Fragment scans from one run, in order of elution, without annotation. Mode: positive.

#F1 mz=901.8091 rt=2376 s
884.6611 37.6; 883.6931 100.0; 882.7420 16.6; 881.6271 29.9; 870.6878 18.2; 869.6503 40.7; 868.7788 11.4; 867.6242 13.4; 733.6522 2.3; 622.3959 1.5; 621.4633 3.5; 604.5007 1.5; 603.4384 4.1; 585.5807 1.2; 529.4799 1.2; 250.1448 1.5; 249.0847 30.2; 231.0742 2.9; 217.1674 1.3

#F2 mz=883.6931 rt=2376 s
653.7221 2.4; 633.7262 1.7; 606.4247 1.8; 605.3996 5.2; 604.4826 15.1; 603.4935 56.6; 589.4380 2.2; 587.5844 3.4; 586.5959 24.9; 585.4611 81.7; 583.3826 2.8; 572.4894 2.3; 571.3902 9.2; 530.3541 12.8; 529.3604 64.8; 527.5057 1.4; 491.3373 1.8; 449.5488 8.0; 435.4572 10.6; 373.9328 1.7; 357.7074 1.9; 357.1016 5.5; 339.4001 1.9; 337.3849 33.8; 319.3891 5.2; 305.1307 2.0; 251.0986 1.5; 250.0551 2.6; 249.1095 100.0; 232.0712 1.8; 230.9786 20.4; 221.2387 1.9; 216.9727 5.8; 211.2513 1.5; 207.2341 1.3; 183.2043 1.5

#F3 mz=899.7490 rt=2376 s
882.7547 35.5; 881.6309 100.0; 880.6519 43.1; 879.6059 83.3; 868.7341 15.9; 867.6502 43.4; 866.6313 22.9; 865.6543 38.2; 787.7180 1.1; 731.7155 2.4; 729.7310 1.6; 622.5121 1.6; 621.4006 11.8; 604.4775 4.0; 603.4882 16.2; 602.6383 1.5; 601.3759 1.8; 589.5095 2.7; 585.4514 6.2; 571.4833 2.5; 453.3837 2.6; 250.1408 1.9; 249.0687 44.5; 231.0648 4.7; 217.1006 2.2

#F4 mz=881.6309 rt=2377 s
797.4780 2.8; 767.4598 1.8; 742.6495 2.0; 741.4725 1.4; 631.8453 2.1; 605.4641 1.4; 604.4098 20.3; 603.3904 88.0; 602.6164 4.4; 601.3970 17.2; 600.4176 1.5; 587.4691 2.1; 586.5211 17.5; 585.3384 100.0; 583.4756 12.8; 582.5574 1.8; 581.5256 4.7; 571.4771 15.4; 569.5308 1.3; 530.4697 4.4; 529.4089 18.2; 527.3253 2.2; 525.2671 2.0; 450.3954 4.2; 449.4274 9.0; 435.4670 14.5; 335.3580 7.4; 334.3651 1.9; 305.0266 7.7; 291.2272 1.4; 275.0223 2.9; 251.1873 1.6; 250.0820 3.8; 249.0770 90.0; 231.0158 16.1; 216.9941 6.3

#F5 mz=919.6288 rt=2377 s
919.6216 18.2; 917.6047 4.4; 903.7038 3.2; 902.7713 2.8; 901.7849 9.2; 900.7250 1.9; 899.8895 1.3; 889.7862 5.8; 888.8157 4.2; 887.6868 11.5; 809.8599 3.9; 808.7551 1.5; 807.7277 5.2; 753.8040 5.5; 752.7066 4.9; 751.7689 7.8; 733.7612 1.3; 673.8057 4.8; 672.7061 2.9; 671.7182 6.1; 644.4514 20.8; 643.5041 100.0; 642.4051 12.0; 641.3955 52.5; 639.4869 2.9; 457.3336 3.2; 364.1826 1.4; 363.1310 24.1; 289.1039 1.8; 271.0492 15.1

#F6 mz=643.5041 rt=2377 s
641.5164 9.7; 626.5036 1.7; 625.3765 8.5; 612.4062 2.3; 611.5137 7.1; 609.3286 1.3; 531.4909 5.6; 489.3913 1.6; 475.4553 2.8; 458.4043 1.8; 457.4202 11.5; 455.3686 3.0; 364.1013 5.1; 363.0606 100.0; 331.1507 1.1; 289.1548 1.9; 271.0768 21.6; 209.1273 8.4

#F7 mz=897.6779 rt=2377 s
880.6655 39.8; 879.6602 100.0; 877.5764 3.7; 866.6960 19.4; 865.6567 46.4; 864.7373 1.7; 863.6246 2.3; 729.7613 1.0; 621.5267 5.2; 604.4649 1.5; 603.3879 6.9; 602.6832 1.4; 601.3987 3.1; 589.4628 1.8; 585.4413 2.7; 571.4669 1.2; 453.4838 1.3; 249.0073 27.6; 231.0500 4.3; 217.0737 1.3

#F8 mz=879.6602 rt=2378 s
861.6816 2.3; 823.6898 2.9; 797.7164 4.7; 783.2038 4.0; 767.4297 4.5; 631.8067 5.2; 604.5579 17.5; 603.4385 98.2; 602.3943 8.0; 601.3575 28.9; 599.5061 8.2; 586.5543 12.5; 585.5318 83.5; 584.5931 10.1; 583.4670 29.3; 582.3939 4.2; 581.4081 11.8; 571.5562 12.3; 569.4454 2.9; 567.3987 2.7; 529.2314 16.5; 525.2999 2.5; 449.4806 9.0; 436.5044 2.2; 435.3962 13.4; 372.7993 3.0; 337.4165 5.6; 335.2888 2.8; 333.3859 20.1; 323.2230 4.8; 315.3185 2.5; 305.1311 14.6; 250.2229 2.2; 249.0674 100.0; 231.0922 17.9; 217.0419 6.3

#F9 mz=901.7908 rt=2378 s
884.7250 40.8; 883.6530 100.0; 882.8675 21.3; 881.7193 30.2; 870.6873 15.3; 869.7720 43.0; 868.8508 10.3; 867.6921 13.6; 733.7260 2.9; 622.5836 2.0; 621.4940 3.2; 604.4509 1.5; 603.4572 2.5; 250.0022 1.6; 249.1556 27.5; 231.0590 4.9

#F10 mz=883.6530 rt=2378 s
653.6329 3.3; 606.5480 1.3; 605.4583 2.8; 604.4374 11.2; 603.3698 38.1; 601.4586 1.4; 587.4805 3.9; 586.4128 12.3; 585.4275 73.3; 571.5434 5.5; 530.3686 8.1; 529.3328 46.9; 527.4916 1.0; 491.5447 2.0; 450.4614 1.2; 449.4722 9.1; 435.4518 10.2; 357.4069 2.8; 355.1128 1.8; 339.3165 3.2; 338.3732 2.0; 336.4005 1.2; 335.4011 4.2; 317.3874 1.4; 305.1335 1.5; 281.3078 1.1; 251.0691 1.1; 250.0743 5.1; 249.0815 100.0; 231.0792 15.4; 217.0332 5.0; 213.0462 1.2; 207.2336 1.1; 197.1905 2.0

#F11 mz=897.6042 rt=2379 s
880.6214 33.6; 879.6929 100.0; 877.6602 5.0; 866.6536 16.4; 865.6529 47.2; 863.6739 2.0; 729.6536 1.3; 621.3636 4.9; 619.5190 1.2; 604.5018 2.2; 603.3358 7.5; 601.3201 2.2; 589.4158 2.0; 585.4922 3.5; 453.4047 1.3; 249.0768 23.8; 231.1080 3.5; 217.0608 1.5

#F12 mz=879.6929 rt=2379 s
861.6285 8.3; 797.4080 8.1; 783.6920 2.2; 781.7050 4.9; 741.5351 3.3; 727.4449 5.8; 632.8187 3.3; 631.6985 6.5; 604.3461 15.8; 603.2869 100.0; 601.3312 38.8; 599.3804 13.0; 586.4703 13.2; 585.4055 68.7; 584.7774 11.1; 583.5905 23.3; 582.5659 7.1; 581.6093 13.5; 572.5589 3.0; 571.2903 17.7; 569.4608 2.8; 529.4941 18.5; 525.3036 5.5; 489.6535 2.1; 449.4180 8.2; 435.3414 18.7; 337.4061 2.5; 334.8306 3.7; 333.3837 21.3; 305.0959 17.0; 291.1114 3.1; 277.3295 7.4; 250.2215 2.3; 249.1003 97.0; 231.1572 18.3; 217.0262 5.9

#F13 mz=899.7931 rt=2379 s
882.6512 33.0; 881.7420 79.9; 880.9017 68.3; 879.7039 100.0; 868.7496 16.2; 867.8059 41.9; 866.7281 26.2; 865.6384 43.0; 815.7999 1.4; 731.6308 2.0; 730.6880 1.7; 729.7237 2.0; 622.6168 1.8; 621.3988 15.7; 604.3622 3.6; 603.4161 17.0; 601.5281 2.6; 589.5392 2.5; 586.4451 1.5; 585.3685 5.4; 571.2770 2.3; 453.4858 2.6; 305.2969 1.7; 250.1564 1.6; 249.0466 54.1; 231.1164 6.4; 217.0694 3.4

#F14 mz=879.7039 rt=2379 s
861.8029 4.9; 823.3499 1.7; 797.5842 2.8; 767.5030 7.0; 741.4044 1.8; 727.8294 2.4; 726.9566 1.5; 631.7742 5.4; 604.4908 16.0; 603.4077 82.7; 602.4058 4.9; 601.3986 19.7; 599.4938 2.0; 586.5090 19.5; 585.4390 100.0; 583.6652 16.7; 583.0175 8.6; 581.4421 10.8; 571.5432 15.8; 529.3839 18.2; 527.1262 1.5; 491.2010 2.2; 449.4826 7.7; 435.5117 9.0; 336.1376 2.6; 335.1320 2.1; 323.3747 1.8; 305.2703 16.5; 291.2283 2.6; 250.1703 2.8; 249.0073 90.5; 235.2799 2.4; 231.0368 14.8; 217.9940 2.2; 217.0559 8.3; 193.1010 1.6

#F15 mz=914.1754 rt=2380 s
912.1140 47.4; 905.2436 9.0; 904.0105 8.9; 902.6724 8.0; 897.6750 51.0; 896.5840 23.9; 895.5312 96.8; 894.4976 48.6; 893.4648 34.5; 883.6307 18.2; 827.8171 16.7; 816.7064 7.7; 801.6364 18.7; 785.9453 8.1; 782.1315 9.8; 728.6278 8.6; 652.8349 14.0; 648.7501 53.2; 647.7073 36.8; 646.8079 13.7; 645.8470 34.4; 641.3742 21.2; 639.4035 15.9; 633.3325 10.0; 624.6121 15.1; 623.5213 12.7; 622.6069 13.2; 621.3768 100.0; 619.5764 12.6; 618.8755 9.7; 617.4140 14.1; 587.7026 8.2; 461.3479 8.9; 363.0930 14.8; 340.9658 9.9; 249.0414 10.9

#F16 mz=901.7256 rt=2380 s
884.6992 42.0; 883.6777 100.0; 882.7798 20.1; 881.5879 31.8; 870.8032 19.4; 869.6941 47.0; 868.6315 7.7; 867.6625 13.5; 867.0471 1.4; 734.7324 1.5; 733.6411 2.4; 622.4367 1.9; 621.3781 4.2; 604.5012 1.3; 603.4461 4.8; 585.4485 1.7; 529.3337 1.2; 249.1115 31.1; 231.1018 3.1; 217.1275 1.2

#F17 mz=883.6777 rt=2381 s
653.6060 1.8; 635.4789 1.4; 605.5646 3.0; 604.5324 12.3; 603.4507 53.1; 601.6436 2.2; 587.4611 2.8; 586.4756 18.7; 585.3480 71.0; 583.6260 2.2; 571.4998 8.8; 530.3320 7.7; 529.3822 55.0; 491.4303 1.7; 450.6606 1.6; 449.4329 12.4; 435.5169 5.4; 357.3832 6.4; 355.0229 1.4; 339.3869 1.2; 337.3940 20.8; 336.7726 1.6; 306.2453 1.4; 305.2291 3.7; 250.1479 2.7; 249.0920 100.0; 231.1019 13.8; 225.2772 1.2; 217.0981 3.7

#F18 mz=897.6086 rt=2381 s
880.6142 36.5; 879.6022 100.0; 877.7070 5.8; 866.6502 17.4; 865.6435 47.6; 863.7397 2.8; 815.4935 1.0; 797.6143 1.0; 729.6486 1.2; 622.5346 1.1; 621.5532 6.2; 619.5555 1.6; 604.4401 1.6; 603.4608 8.3; 602.7881 2.2; 601.3386 2.6; 589.5220 1.8; 585.4996 3.5; 571.3946 1.2; 453.3179 1.7; 341.1957 1.0; 305.1261 1.5; 249.1143 26.7; 231.0684 3.7; 217.1705 1.2

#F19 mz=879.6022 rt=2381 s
861.6176 5.3; 847.8594 2.7; 797.6127 4.6; 783.5815 3.3; 767.3753 4.4; 742.4609 3.2; 741.5663 3.1; 727.5368 2.8; 631.7691 7.4; 604.3840 12.6; 603.4587 92.6; 602.2996 5.6; 601.3988 24.1; 599.3891 11.3; 586.5641 12.3; 585.4194 77.8; 584.6188 8.8; 583.5121 18.5; 582.7016 7.5; 581.4980 11.7; 571.4772 7.8; 570.8485 2.7; 569.4471 3.1; 529.3762 16.5; 525.4423 3.1; 449.5085 6.3; 435.4587 7.6; 335.3914 4.0; 333.3865 20.1; 323.1729 3.2; 315.3599 4.0; 305.1848 11.5; 275.3168 5.3; 248.9777 100.0; 231.0595 18.5; 216.9936 5.4

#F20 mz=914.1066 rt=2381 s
911.9764 22.2; 910.8869 4.9; 897.7583 13.6; 896.9627 25.2; 895.7902 100.0; 894.9629 87.1; 893.7048 19.1; 892.8899 11.5; 891.1561 7.5; 880.4998 7.0; 870.0401 12.6; 843.8428 8.1; 842.7402 6.5; 818.6500 4.9; 813.8619 4.7; 799.5773 8.6; 748.1530 5.4; 735.7834 5.1; 648.6418 22.7; 647.7188 47.1; 646.6985 7.5; 645.8065 27.0; 641.4631 12.1; 639.5278 19.9; 637.4540 21.1; 635.4109 6.5; 623.5609 4.9; 621.3293 79.2; 619.3932 13.4; 618.3734 6.9; 617.5162 8.3; 616.7501 22.9; 615.3616 7.6; 363.1495 9.4; 341.0051 13.1; 271.1496 5.4

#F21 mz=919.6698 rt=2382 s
917.8010 3.9; 917.0630 1.2; 903.7845 2.5; 902.8670 2.6; 901.6946 7.2; 900.8259 1.5; 889.8799 3.3; 888.7734 2.5; 887.7286 9.9; 885.7927 1.0; 809.8361 1.6; 808.9228 1.5; 807.7517 2.9; 753.7220 2.5; 752.6889 2.9; 751.6902 6.2; 673.7804 2.1; 672.9171 1.9; 671.7952 4.6; 645.5332 1.0; 644.5202 23.4; 643.5297 100.0; 642.5822 17.0; 641.4099 57.0; 640.4108 1.6; 639.3386 3.4; 623.4913 1.1; 457.3217 2.4; 455.5408 1.0; 453.3647 1.2; 364.2100 1.8; 363.0954 31.6; 289.1229 1.7; 270.9934 11.3

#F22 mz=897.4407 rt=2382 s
880.6614 32.3; 879.5144 100.0; 877.5718 8.4; 866.7330 13.5; 865.5538 47.0; 863.7956 4.4; 729.6003 1.9; 621.5677 5.5; 619.3914 2.2; 604.4965 1.3; 603.4452 7.3; 602.5552 1.3; 601.3628 3.2; 599.3391 1.5; 589.4898 1.9; 585.4482 4.0; 453.4362 1.6; 341.1901 1.1; 323.1941 1.1; 249.0240 25.3; 231.0737 2.9; 217.0807 1.5

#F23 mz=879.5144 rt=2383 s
861.6813 5.6; 860.6079 2.0; 823.7746 2.1; 797.5942 7.0; 781.5596 1.5; 767.5657 2.4; 753.2200 2.2; 751.7239 1.6; 741.1912 2.9; 631.8401 4.9; 604.4913 13.5; 603.3380 100.0; 601.4256 30.3; 600.7026 6.6; 599.3521 12.2; 586.4175 12.3; 585.4031 79.1; 583.5627 24.0; 582.5189 1.6; 581.4464 20.9; 572.2084 2.5; 571.3458 12.4; 569.5798 4.6; 567.3995 2.2; 529.4421 15.8; 525.2409 2.2; 449.4640 11.2; 436.4259 1.6; 435.4713 9.6; 333.4047 19.5; 323.1630 3.9; 305.2303 19.4; 250.0594 1.8; 249.0888 98.8; 230.9850 18.8; 217.0276 7.2

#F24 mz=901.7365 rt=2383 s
884.7876 34.9; 883.7639 100.0; 882.8747 21.0; 881.6179 33.7; 870.8474 14.8; 869.7706 46.4; 868.6845 5.5; 867.7115 13.7; 867.1042 2.4; 734.8121 1.1; 733.7321 3.0; 622.5073 2.2; 621.4636 3.4; 604.5427 1.1; 603.5474 3.3; 585.3686 1.8; 250.1197 1.3; 249.0093 29.0; 231.0294 3.8; 217.1035 1.1

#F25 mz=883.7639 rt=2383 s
851.8736 1.4; 653.6284 4.0; 605.6710 5.6; 604.5323 15.6; 603.4691 49.4; 601.3887 2.0; 587.4278 2.2; 586.4983 14.6; 585.3508 80.4; 583.4042 2.6; 572.5787 1.2; 571.5515 10.9; 530.3958 10.1; 529.3173 64.3; 527.5623 2.4; 491.4662 4.1; 449.5172 10.4; 436.3909 1.1; 435.3108 10.0; 373.3229 3.2; 357.2746 3.1; 337.4032 26.6; 335.4155 3.0; 317.6541 1.6; 305.1709 3.5; 277.3170 1.5; 251.1957 1.5; 250.1341 3.1; 249.0889 100.0; 231.1400 13.2; 217.0127 4.0; 179.0904 1.1

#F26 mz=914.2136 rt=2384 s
911.7007 14.3; 904.3267 5.9; 900.4495 5.4; 897.7046 15.1; 896.6806 18.6; 895.5773 100.0; 894.7182 23.3; 893.7606 25.6; 890.6996 4.1; 888.6339 5.6; 881.5308 5.7; 877.0378 5.0; 853.8592 5.5; 845.8829 5.7; 821.8732 3.5; 771.5165 6.5; 650.7498 3.4; 650.1465 3.8; 648.8011 34.8; 647.8161 42.7; 646.8140 6.1; 645.7200 10.7; 641.3191 14.4; 639.5555 8.6; 627.2552 5.3; 622.3399 4.8; 621.5718 54.9; 619.5674 5.9; 618.7933 10.1; 617.3934 20.2; 616.7614 7.5; 615.8553 7.9; 603.6771 7.0; 363.1155 7.5; 341.1299 9.0; 249.0142 7.6

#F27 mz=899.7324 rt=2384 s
882.6369 28.6; 881.6149 85.8; 880.6552 64.7; 879.6395 100.0; 868.6323 12.9; 867.6724 38.1; 866.6651 28.1; 865.6821 48.0; 815.5894 1.0; 731.8052 1.0; 730.9717 1.2; 729.7496 1.5; 622.4285 3.7; 621.4021 19.3; 619.3783 2.1; 604.4249 4.2; 603.4332 21.1; 601.4499 2.7; 590.3997 1.3; 589.3948 3.1; 585.3934 5.0; 583.4684 1.3; 571.4578 2.8; 453.4827 2.2; 341.1492 1.9; 305.1446 1.3; 250.2044 2.2; 249.2129 55.5; 231.0485 6.1; 217.1693 2.8

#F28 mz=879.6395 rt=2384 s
863.1513 2.4; 861.7816 3.0; 797.4788 3.5; 783.2822 1.6; 767.5612 5.7; 741.3651 4.0; 632.8724 5.6; 631.6688 8.1; 613.7536 1.4; 604.4720 18.7; 603.3334 84.8; 601.3956 27.2; 599.5148 4.4; 586.5623 19.8; 585.4404 79.3; 584.5787 8.2; 583.4047 23.9; 582.3943 3.0; 581.4246 11.0; 572.6305 2.1; 571.3912 12.4; 557.6851 1.7; 530.2856 1.5; 529.3211 22.7; 525.2535 2.5; 449.4016 13.2; 436.3470 2.0; 435.3425 8.7; 323.1331 4.7; 305.1276 15.1; 291.0268 2.6; 250.0967 2.4; 249.0718 100.0; 231.0221 16.2; 217.0607 7.7; 208.0465 1.5

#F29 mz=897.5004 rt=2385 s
880.6535 32.9; 879.6604 100.0; 879.0212 16.8; 877.7253 11.5; 866.6337 17.4; 865.6321 56.5; 863.6785 6.1; 729.5323 1.7; 621.4421 9.3; 619.4814 2.0; 604.5318 1.5; 603.5003 9.3; 601.4362 2.8; 600.8096 1.7; 599.3859 1.8; 589.5099 2.2; 585.5154 3.0; 583.5196 1.3; 453.3463 1.5; 341.1096 1.7; 305.1646 1.6; 249.0306 29.6; 231.0807 3.5; 217.0960 1.5

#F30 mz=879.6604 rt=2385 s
861.7119 7.3; 859.6164 2.2; 797.4747 5.5; 783.4453 2.3; 767.4407 3.2; 755.7576 2.2; 741.7070 4.2; 727.6160 4.5; 631.7243 5.0; 604.4568 10.4; 603.4573 84.7; 602.7698 6.3; 601.4080 26.8; 600.6756 5.2; 599.4710 19.7; 586.5495 12.5; 585.5328 100.0; 584.1370 3.5; 583.3956 27.3; 582.7710 7.0; 581.3629 17.2; 571.5279 15.6; 569.5762 4.1; 529.3976 14.4; 525.2700 2.7; 449.4210 9.8; 435.4992 10.4; 337.3944 5.9; 334.6812 3.3; 323.2260 4.4; 305.1761 21.3; 291.0801 3.7; 249.1889 84.9; 232.9026 2.6; 231.0793 16.5; 217.0548 4.7

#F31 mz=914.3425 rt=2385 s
912.8010 17.8; 911.9598 19.7; 897.7324 28.1; 896.5656 10.9; 895.7241 80.0; 895.1035 40.3; 894.2414 19.1; 883.7170 8.9; 869.3338 5.4; 867.0964 4.5; 828.9221 6.2; 733.4956 4.4; 667.5919 5.0; 649.8580 4.3; 648.8376 14.9; 647.8110 44.1; 647.0130 11.4; 645.5683 6.2; 641.6061 24.9; 639.6417 16.3; 637.4607 11.6; 633.6126 5.1; 622.6085 7.6; 621.4191 100.0; 620.6807 4.3; 619.4559 28.9; 618.6230 14.4; 616.8290 19.3; 593.6866 6.6; 583.6301 5.4; 531.4470 5.2; 529.4511 4.9; 363.1766 13.2; 341.1998 9.1; 271.0490 5.9; 231.2911 5.7

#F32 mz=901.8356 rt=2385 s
884.6522 39.9; 883.7133 100.0; 882.6743 14.9; 881.6198 32.4; 870.7346 19.0; 869.6967 45.0; 868.7650 7.3; 867.6295 14.0; 734.6530 1.8; 733.6396 3.6; 622.4517 1.8; 621.3775 4.5; 604.4617 1.4; 603.4040 3.7; 585.5419 1.0; 529.3413 1.3; 250.1422 1.3; 249.1376 29.3; 231.0116 3.1; 217.0789 1.2

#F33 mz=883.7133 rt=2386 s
653.7760 4.0; 605.4099 5.4; 604.4274 12.2; 603.3690 51.6; 601.5230 2.2; 587.5768 2.7; 586.4447 10.5; 585.4540 67.8; 583.5408 2.4; 573.4134 1.1; 572.4570 1.2; 571.4699 9.8; 569.6700 1.6; 530.5285 9.3; 529.2827 54.6; 493.7309 1.1; 491.4218 3.5; 450.4337 2.0; 436.4579 3.2; 373.2394 1.0; 337.3762 14.8; 335.3495 6.5; 305.1268 3.0; 291.1767 1.0; 277.1656 2.1; 251.1880 2.0; 250.1746 3.3; 249.0448 100.0; 231.0988 18.4; 217.0569 7.5; 193.1908 3.6

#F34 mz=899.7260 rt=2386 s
882.7878 21.7; 881.7305 81.3; 880.6970 57.4; 879.6340 100.0; 868.6758 11.1; 867.7097 42.4; 866.7222 27.5; 865.6113 47.0; 622.5532 4.5; 621.4736 14.7; 619.3840 2.3; 605.2374 1.5; 604.4376 3.7; 603.4967 17.0; 602.6962 2.9; 601.5493 3.1; 589.4243 2.8; 586.4918 1.7; 585.5428 4.4; 583.5032 2.0; 571.3926 1.3; 341.1645 1.9; 305.0674 1.4; 250.1958 2.0; 249.1280 44.3; 231.1409 5.5; 217.0753 2.1

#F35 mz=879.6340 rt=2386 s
862.7601 2.6; 861.7202 6.4; 823.6590 2.3; 810.6325 2.3; 797.7043 4.3; 783.4747 2.9; 767.8544 4.8; 756.6544 2.4; 753.4960 2.3; 741.5993 2.2; 727.8716 4.2; 631.9832 3.4; 604.5365 27.4; 603.4293 86.0; 602.5056 7.0; 601.3717 24.6; 587.4417 2.3; 586.4109 15.3; 585.5041 87.4; 584.4918 11.5; 583.4413 20.8; 582.4575 4.2; 581.4313 9.7; 572.4843 2.0; 571.5507 11.6; 530.5266 2.1; 529.3976 21.7; 435.3429 9.0; 335.3677 3.5; 305.1057 22.5; 291.1647 3.1; 250.2261 5.3; 249.0837 100.0; 235.2602 2.1; 231.1288 17.1; 217.2048 7.6

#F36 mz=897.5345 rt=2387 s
880.6614 33.3; 879.7112 100.0; 878.5867 6.7; 877.5739 14.1; 866.7791 16.1; 865.5850 50.8; 863.6227 5.3; 729.6750 1.8; 621.5858 9.3; 620.9216 1.4; 619.3393 2.6; 604.3807 1.3; 603.3367 9.1; 601.4920 3.4; 599.3183 1.1; 589.5578 1.5; 587.5338 1.0; 585.4313 3.6; 583.5251 1.6; 571.4257 1.2; 453.5217 1.7; 341.1214 1.9; 333.3566 1.1; 323.2313 1.3; 305.0805 1.3; 249.0077 29.0; 231.1540 3.5; 217.0836 1.8

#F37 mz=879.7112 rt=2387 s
861.6826 7.2; 859.7404 1.6; 798.7191 2.3; 797.6566 2.9; 781.5617 1.6; 767.5428 3.6; 753.5640 1.8; 742.5892 2.8; 741.4791 5.8; 727.4404 1.7; 631.7631 3.7; 604.3777 13.0; 603.2436 85.2; 601.5300 24.4; 600.7018 7.8; 599.4485 15.9; 586.4950 9.3; 585.3687 83.2; 583.4240 25.9; 582.4431 3.6; 581.5500 19.5; 571.4562 12.6; 529.5004 9.3; 527.4355 2.0; 525.3144 3.2; 450.6888 1.6; 449.4258 7.7; 436.5090 2.1; 435.2861 12.2; 323.1701 2.0; 305.1447 23.3; 291.2455 2.7; 250.1024 2.8; 249.0491 100.0; 231.1024 23.3; 216.9704 7.7

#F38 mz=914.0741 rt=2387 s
911.6962 7.5; 897.7253 9.1; 896.7538 10.7; 895.7603 100.0; 894.9800 59.2; 893.6265 8.8; 880.7370 5.4; 877.6107 3.3; 875.7322 7.5; 860.1801 3.5; 854.6299 6.7; 851.9727 5.1; 800.6219 5.6; 737.9462 3.5; 672.4561 4.3; 648.8044 8.9; 647.9150 18.6; 646.9929 9.7; 645.8495 14.3; 641.4546 5.2; 639.3670 11.9; 637.5250 4.8; 633.9943 4.7; 622.5914 6.3; 621.4352 90.6; 619.3740 20.1; 618.7491 8.7; 617.5357 12.4; 616.7701 13.9; 615.3582 4.7; 603.4755 6.9; 377.0922 2.6; 368.4293 3.1; 363.2207 4.4; 341.1777 15.2; 305.3264 2.6

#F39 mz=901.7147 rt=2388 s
884.6942 40.3; 883.7097 100.0; 882.9345 21.1; 881.6115 34.7; 870.8194 17.5; 869.7475 42.5; 868.8654 9.5; 867.6938 15.4; 866.6063 1.2; 734.6638 1.2; 733.7021 2.4; 622.4861 2.6; 621.3899 4.3; 604.5402 1.3; 603.4154 4.2; 585.3954 1.4; 529.3802 1.5; 250.0678 1.4; 249.0211 29.7; 231.1216 3.3; 217.0128 1.2

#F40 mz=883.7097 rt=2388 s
653.7098 3.0; 605.4626 6.7; 604.4792 15.3; 603.4385 55.8; 601.4001 2.7; 587.5933 6.1; 586.5229 19.3; 585.5277 64.8; 584.2687 1.1; 583.5497 2.1; 572.5649 1.3; 571.4972 6.0; 530.5069 8.1; 529.4818 52.1; 491.4481 4.2; 449.5200 7.4; 435.3912 4.8; 357.3476 3.7; 339.2061 2.0; 338.3878 2.1; 336.7001 4.6; 333.3428 1.2; 319.3932 4.2; 305.2143 2.8; 255.2284 1.4; 250.1786 3.3; 249.1595 100.0; 231.0885 15.6; 225.1573 1.4; 217.1782 6.6; 208.9824 3.5; 192.9054 2.2

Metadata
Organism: Halalkaliarchaeum desulfuricum
Instrument: LTQ XL
Study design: Intact polar lipids of halo(alkali)philic archaea from hypersaline lakes were profiled, one run per strain. The design is a survey of lipid composition across species, with no experimental treatment.
Material: archaeal biomass lipid extract
Setting: hypersaline lake isolate
Title: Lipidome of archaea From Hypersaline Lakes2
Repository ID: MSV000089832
